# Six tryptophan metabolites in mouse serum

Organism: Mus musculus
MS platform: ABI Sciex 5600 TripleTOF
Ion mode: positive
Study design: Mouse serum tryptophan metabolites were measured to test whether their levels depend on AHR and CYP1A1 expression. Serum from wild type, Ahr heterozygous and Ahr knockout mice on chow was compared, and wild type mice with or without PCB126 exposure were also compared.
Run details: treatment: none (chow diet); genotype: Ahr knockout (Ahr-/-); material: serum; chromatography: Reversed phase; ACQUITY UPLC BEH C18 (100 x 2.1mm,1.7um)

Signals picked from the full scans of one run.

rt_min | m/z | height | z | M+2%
10.10 | 239.090 | 1.5e2 | - | -
10.15 | 513.318 | 4.2e2 | - | -
10.15 | 683.417 | 2.6e2 | - | -
10.15 | 549.315 | 2.3e2 | - | -
10.15 | 473.326 | 2.0e2 | - | -
10.15 | 321.169 | 2.0e2 | - | -
10.15 | 98.961 | 1.7e2 | - | -
10.15 | 84.959 | 1.1e2 | - | -
10.19 | 255.159 | 3.1e2 | - | -
10.19 | 309.131 | 2.4e2 | - | -
10.19 | 56.011 | 1.7e2 | - | -
10.19 | 265.140 | 1.6e2 | - | -
10.28 | 273.169 | 7.0e2 | - | -
10.32 | 275.125 | 7.8e2 | - | -
10.32 | 362.192 | 3.6e2 | - | -
10.32 | 55.008 | 1.7e2 | - | -
10.36 | 988.701 | 1.3e3 | - | -
10.36 | 988.257 | 1.3e3 | - | -
10.36 | 311.146 | 1.3e3 | - | -
10.36 | 988.816 | 9.9e2 | - | -
10.36 | 976.800 | 5.3e2 | - | -
10.40 | 973.137 | 1.3e3 | - | -
10.40 | 972.583 | 1.0e3 | 3 | -
10.40 | 969.922 | 9.8e2 | - | -
10.40 | 976.465 | 9.1e2 | - | -
10.40 | 975.358 | 8.9e2 | - | -
10.40 | 975.249 | 8.3e2 | 1 | -
10.40 | 976.579 | 7.6e2 | - | -
10.40 | 975.582 | 6.9e2 | - | -
10.40 | 975.137 | 6.4e2 | 3 | -
10.40 | 977.023 | 5.0e2 | - | -
10.40 | 989.034 | 4.8e2 | - | -
10.40 | 967.494 | 4.5e2 | - | -
10.40 | 873.127 | 4.2e2 | - | -
10.40 | 980.133 | 2.8e2 | - | -
10.40 | 978.686 | 2.8e2 | - | -
10.40 | 960.579 | 2.3e2 | - | -
10.40 | 982.340 | 1.7e2 | - | -
10.45 | 966.469 | 6.5e2 | - | -
10.45 | 956.582 | 6.0e2 | - | -
